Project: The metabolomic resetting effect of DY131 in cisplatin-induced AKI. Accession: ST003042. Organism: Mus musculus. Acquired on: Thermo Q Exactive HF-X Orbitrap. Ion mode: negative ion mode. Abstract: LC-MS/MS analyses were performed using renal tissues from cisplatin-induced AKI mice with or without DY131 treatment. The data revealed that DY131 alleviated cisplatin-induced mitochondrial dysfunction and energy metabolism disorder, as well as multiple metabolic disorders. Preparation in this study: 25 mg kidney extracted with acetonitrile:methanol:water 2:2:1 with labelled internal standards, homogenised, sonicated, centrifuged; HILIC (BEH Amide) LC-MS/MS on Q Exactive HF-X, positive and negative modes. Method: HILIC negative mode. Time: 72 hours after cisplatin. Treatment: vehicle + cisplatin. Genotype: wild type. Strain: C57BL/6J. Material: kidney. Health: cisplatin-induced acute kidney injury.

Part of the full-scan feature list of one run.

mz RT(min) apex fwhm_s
196.894 8.73 1.9e5 31
429.018 8.73 7.0e4 6
314.880 8.74 5.3e4 26
236.902 8.74 5.2e4 42
102.018 8.74 3.1e4 132
296.869 8.74 1.9e4 22
254.913 8.76 1.5e5 38
274.872 8.76 5.6e4 23
334.880 8.76 3.5e4 27
374.847 8.76 1.2e4 8
396.854 8.76 1.1e4 16
91.029 8.79 2.2e4 8
288.950 8.82 2.8e5 54
430.002 8.82 1.6e5 4
131.081 8.82 1.1e5 6
270.939 8.82 5.7e4 36
330.996 8.82 5.4e4 47
90.991 8.82 2.1e4 17
146.024 8.84 3.4e4 15
228.920 8.86 1.2e5 46
169.086 8.86 1.4e4 9
366.927 8.87 3.7e4 50
276.895 8.87 2.2e4 51
356.861 8.87 2.0e4 40
290.946 8.87 2.0e4 51
282.252 8.87 1.4e4 9
312.855 8.89 3.4e4 27
269.942 8.89 1.8e4 17
287.953 8.90 7.7e4 51
210.972 8.90 5.3e4 42
336.887 8.92 2.8e4 28
123.055 8.93 2.1e4 17
172.097 8.93 2.0e4 37
146.045 8.95 3.4e4 18
108.044 8.97 1.3e4 9
171.909 8.97 1.3e4 25
138.979 8.98 3.3e4 41
282.975 8.98 1.6e4 9
195.050 9.00 2.6e4 19
247.166 9.00 1.4e4 5
182.996 9.01 1.5e4 19
90.026 9.04 6.4e4 230
312.890 9.11 5.0e4 6
98.955 9.11 4.6e4 12
346.056 9.11 1.1e4 7
160.039 9.12 1.7e4 61
339.200 9.12 1.1e4 9
289.949 9.14 3.0e4 43
163.024 9.14 1.9e4 31
203.022 9.15 2.4e4 12
253.923 9.15 2.1e4 16
352.849 9.15 1.7e4 21
330.000 9.15 1.6e4 26
347.039 9.15 1.4e4 18
199.133 9.17 1.9e4 18
104.042 9.17 1.3e4 13
186.112 9.19 1.3e4 17
309.856 9.25 3.6e4 50
306.856 9.25 3.6e4 41
126.902 9.25 1.9e4 15
270.925 9.27 2.8e4 34
311.856 9.28 2.3e4 38
240.870 9.28 1.7e4 44
182.996 9.28 1.3e4 9
310.855 9.30 4.1e4 56
181.050 9.30 1.2e4 8
238.870 9.31 1.5e4 28
103.039 9.33 2.7e5 187
171.909 9.33 1.6e4 7
105.018 9.35 4.0e4 77
305.000 9.35 2.0e4 65
252.924 9.36 2.0e5 62
234.913 9.36 1.4e5 65
312.890 9.36 5.4e4 50
308.855 9.36 2.4e4 49
253.923 9.36 2.2e4 42
190.017 9.36 1.8e4 54
199.133 9.36 1.8e4 10
198.982 9.38 4.8e4 87
134.893 9.38 3.7e4 92
181.013 9.38 1.4e4 7
108.044 9.39 1.2e4 8
244.960 9.41 1.2e4 10
167.118 9.43 1.6e4 13
348.902 9.43 1.4e4 12
372.857 9.43 1.1e4 11
299.005 9.43 1.1e4 11
232.978 9.44 3.1e4 7
202.025 9.46 1.7e4 61
348.912 9.49 1.7e4 13
258.950 9.52 2.2e4 34
283.130 9.52 1.5e4 38
183.102 9.52 1.3e4 10
350.860 9.52 1.1e4 13
128.900 9.54 2.9e4 45
118.040 9.54 2.8e4 42
330.996 9.55 3.9e4 25
284.919 9.55 1.2e4 10
112.050 9.57 8.0e4 15
246.950 9.57 4.4e4 58
218.006 9.57 2.8e4 29
292.892 9.57 1.4e4 9
173.081 9.59 3.3e4 46
372.970 9.59 2.6e4 46
168.980 9.59 1.6e4 7
314.879 9.59 1.5e4 7
294.029 9.59 1.0e4 9
176.034 9.60 3.9e4 118
177.039 9.60 3.2e4 108
163.024 9.60 2.1e4 37
249.152 9.60 1.8e4 42
182.996 9.60 1.6e4 10
253.217 9.60 1.2e4 18
205.034 9.62 3.2e4 32
199.133 9.62 1.4e4 10
84.950 9.63 4.9e4 38
298.156 9.63 2.1e4 55
149.008 9.63 1.5e4 20
146.024 9.65 3.8e4 16
195.050 9.65 2.3e4 13
82.953 9.67 1.2e5 102
181.050 9.67 1.6e4 17
237.091 9.68 4.1e4 38
294.993 9.68 3.9e4 38
160.910 9.68 2.2e4 57
265.075 9.72 1.5e4 5
300.968 9.72 1.4e4 8
115.039 9.73 1.4e5 162
117.927 9.73 5.6e4 64
284.919 9.73 1.7e4 14
186.040 9.73 1.5e4 9
94.029 9.75 6.9e4 142
112.039 9.75 6.7e4 6
390.833 9.75 1.2e4 13
233.154 9.76 2.1e4 44
258.950 9.76 1.5e4 8
170.081 9.78 1.4e4 30
131.034 9.80 9.8e4 74
99.007 9.80 4.8e4 51
126.902 9.80 2.7e4 38
140.034 9.80 2.6e4 13
127.896 9.80 1.4e4 28
269.212 9.80 9.7e3 9
262.953 9.81 1.2e5 46
137.023 9.81 4.1e4 36
227.004 9.83 4.6e4 61
247.989 9.83 3.1e4 34
274.989 9.83 2.7e4 48
217.002 9.84 2.8e5 143
168.980 9.84 1.9e4 13
143.070 9.86 6.3e4 192
306.171 9.86 2.0e4 45
328.185 9.86 1.6e4 30
207.011 9.88 2.5e4 53
100.003 9.89 3.8e4 123
159.065 9.89 3.1e4 50
149.944 9.89 1.1e4 15
340.931 9.91 4.1e4 16
186.113 9.91 1.5e4 12
199.133 9.91 1.5e4 8
313.930 9.92 1.7e4 6
195.905 9.94 1.9e5 62
272.883 9.94 1.5e5 36
236.952 9.94 7.2e4 76
192.910 9.94 6.7e4 42
326.187 9.94 2.2e4 36
278.000 9.94 2.1e4 64
124.039 9.96 1.3e5 157
137.939 9.96 1.1e5 17
135.044 9.96 4.1e4 132
273.883 9.96 4.0e4 11
330.901 9.96 4.0e4 24
220.970 9.96 3.7e4 14
254.882 9.96 2.2e4 10
172.097 9.96 2.2e4 40
225.168 9.96 2.1e4 10
235.181 9.96 2.0e4 5
350.860 9.96 1.9e4 22
258.949 9.96 1.6e4 10
360.935 9.96 1.3e4 25
238.870 9.96 1.3e4 15
135.944 9.97 2.6e5 6
297.152 9.97 9.7e4 72
146.045 9.97 3.9e4 16
140.011 9.97 2.6e4 15
163.024 9.97 1.8e4 14
274.880 9.97 1.7e4 20
211.108 9.99 2.0e4 15
348.912 9.99 1.8e4 22
166.983 10.00 1.7e5 69
312.171 10.00 4.0e4 62
286.911 10.00 3.8e4 29
209.934 10.00 3.5e4 28
80.916 10.00 3.4e4 59
292.891 10.00 3.2e4 18
158.910 10.00 3.0e4 26
167.982 10.00 2.0e4 63
310.174 10.00 1.8e4 17
337.898 10.00 1.3e4 26
232.924 10.02 1.1e5 25
173.956 10.02 6.7e4 31
334.938 10.02 1.2e4 28
196.994 10.04 1.6e5 46
256.960 10.04 5.1e4 23
300.967 10.04 3.9e4 26
244.960 10.04 2.2e4 16
104.034 10.04 1.4e4 19
310.902 10.05 2.7e4 25
304.927 10.05 1.5e4 14
358.909 10.05 1.1e4 8
210.931 10.07 1.2e5 34
109.039 10.07 4.8e4 130
336.898 10.09 5.7e4 35
137.034 10.09 3.5e4 9
308.187 10.09 1.4e4 14
180.041 10.10 1.2e4 7
237.951 10.10 1.0e4 6
250.981 10.12 3.6e4 36
197.993 10.14 1.9e4 35
211.930 10.15 1.3e4 10
295.227 10.15 1.2e4 25
169.086 10.17 1.5e4 22
221.030 10.23 4.2e4 21
186.932 10.23 1.5e4 25
225.168 10.23 1.5e4 7
194.081 10.23 1.0e4 17
235.953 10.25 1.1e5 57
314.929 10.25 1.2e4 17
268.130 10.25 1.0e4 18
95.951 10.30 7.7e4 20
139.050 10.30 1.4e4 12
280.236 10.30 1.2e4 10
195.050 10.30 8.9e3 11
181.008 10.32 1.2e4 27
269.212 10.32 8.8e3 5
170.081 10.32 8.6e3 36
242.103 10.32 8.0e3 6
173.081 10.34 1.8e4 8
252.978 10.35 1.2e4 11
153.029 10.37 1.4e4 21
237.950 10.37 9.4e3 17
198.990 10.42 1.1e4 16
211.930 10.42 7.5e3 5
123.055 10.44 2.7e4 35
306.171 10.44 1.0e4 6
203.055 10.47 5.6e3 8
282.252 10.49 1.6e4 27
252.884 10.49 1.2e4 7
212.092 10.49 9.6e3 18
280.236 10.50 1.5e4 13
207.050 10.52 1.1e4 15
213.185 10.52 6.9e3 10
418.901 10.55 1.2e4 31
200.022 10.57 1.3e4 17
139.050 10.59 1.6e4 12
277.217 10.59 8.9e3 9
194.081 10.60 1.3e4 16
306.171 10.60 7.6e3 12
221.066 10.62 3.3e4 38
172.105 10.65 9.4e3 5
198.953 10.65 5.5e3 9
134.893 10.69 1.4e4 35
140.034 10.70 2.0e4 41
173.081 10.70 1.6e4 30
119.975 10.75 7.0e4 16
241.217 10.75 1.5e4 47
138.018 10.77 9.9e4 45
96.008 10.77 5.2e4 25
135.019 10.79 5.3e4 36
226.152 10.79 8.3e3 8
118.040 10.80 3.1e4 82
126.904 10.80 1.0e4 10
183.004 10.82 1.3e4 15
192.066 10.86 1.2e4 40
186.113 10.86 6.9e3 9
357.937 10.87 2.0e4 26
267.090 10.87 1.5e4 32
108.044 10.89 1.6e4 24
191.988 10.89 1.1e4 7
169.833 10.89 1.1e4 28
167.836 10.89 7.8e3 10
208.984 10.91 2.7e4 8
191.055 10.92 2.0e4 13
330.919 10.92 1.2e4 20
161.913 10.92 1.2e4 10
328.185 10.94 2.0e4 8
138.969 10.94 1.8e4 20
169.061 10.94 1.8e4 43
209.948 10.94 1.3e4 13
200.911 10.94 9.8e3 37
184.937 10.95 3.3e4 26
269.915 10.95 1.6e4 6
194.081 10.95 1.5e4 18
180.066 10.95 1.3e4 39
119.946 10.97 7.0e4 8
132.867 10.97 2.2e4 11
253.217 10.97 1.9e4 37
231.943 10.97 1.1e4 12
182.988 10.99 2.1e4 11
153.029 10.99 1.8e4 22
258.920 11.02 2.6e4 21
339.927 11.02 2.1e4 15
99.005 11.05 9.6e4 30
248.973 11.05 6.4e4 50
101.980 11.05 3.8e4 20
128.900 11.05 2.3e4 15
223.028 11.05 1.6e4 12
166.983 11.07 1.4e5 30
181.008 11.07 2.1e4 12
192.066 11.07 1.7e4 9
233.154 11.08 3.0e4 14
150.055 11.08 2.6e4 148
132.981 11.08 2.1e4 15
203.988 11.08 1.9e4 13
162.939 11.11 5.0e4 20
250.144 11.11 3.9e4 39
310.174 11.11 3.3e4 16
164.034 11.11 2.7e4 25
211.108 11.11 2.4e4 26
282.251 11.11 1.8e4 24
267.073 11.13 6.9e4 38
134.972 11.13 6.5e4 11
244.960 11.13 3.1e4 12
239.999 11.15 2.1e4 21
124.006 11.18 1.9e5 39
237.091 11.18 3.0e4 19
168.102 11.19 3.1e4 21
156.997 11.21 1.3e5 16
129.055 11.21 8.8e4 28
86.024 11.21 3.7e4 26
77.968 11.21 3.4e4 60
243.062 11.21 2.9e4 28
204.970 11.21 2.0e4 10
120.015 11.24 1.2e5 55
185.154 11.24 3.0e4 7
308.187 11.24 2.7e4 10
254.960 11.26 5.3e4 42
347.038 11.26 1.7e4 8
138.940 11.27 4.4e4 30
227.004 11.27 2.9e4 23
181.009 11.27 1.8e4 9
116.034 11.29 6.8e4 15
168.066 11.29 2.4e4 6
235.181 11.30 3.2e4 43
180.041 11.30 3.1e4 29
169.061 11.30 2.6e4 24
100.003 11.30 2.5e4 9
244.960 11.30 2.3e4 6
313.164 11.32 2.7e4 7
94.725 11.32 1.9e4 6
258.957 11.35 2.5e4 9
182.988 11.37 2.3e4 14
160.039 11.38 3.1e4 18
142.050 11.40 6.1e4 38
159.008 11.41 4.6e4 37
240.000 11.41 2.6e4 18
185.154 11.43 4.1e4 12
92.024 11.43 2.9e4 48
142.929 11.43 2.0e4 9
156.990 11.45 1.3e5 12
129.091 11.45 9.7e4 13
294.179 11.45 2.5e4 9
210.913 11.45 2.1e4 9
116.070 11.48 7.2e4 16
100.003 11.48 2.7e4 6
133.049 11.49 1.8e4 9
237.091 11.51 2.1e4 15
182.081 11.51 1.9e4 22
99.005 11.52 9.2e4 4
308.187 11.52 2.9e4 8
211.108 11.52 2.6e4 4
138.969 11.54 4.0e4 7
169.061 11.56 2.8e4 8
94.029 11.57 3.7e4 8
203.988 11.57 2.3e4 27
253.217 11.59 2.0e4 10
159.065 11.62 3.9e4 9
149.001 11.67 1.9e4 9
220.146 11.68 1.5e4 7
284.267 11.70 3.2e4 40
267.073 11.71 3.9e4 8
223.027 11.71 2.3e4 8
181.034 11.73 1.9e4 7
253.217 11.75 2.6e4 15
142.929 11.78 2.0e4 13
135.030 11.79 9.4e4 23
254.960 11.79 4.7e4 11
138.939 11.79 4.4e4 16
142.050 11.82 6.6e4 20
282.251 11.82 2.8e4 6
235.181 11.82 2.4e4 9
241.217 11.84 2.8e4 9
153.029 11.84 2.3e4 9
280.997 11.87 2.5e4 5
374.894 11.92 2.2e4 6
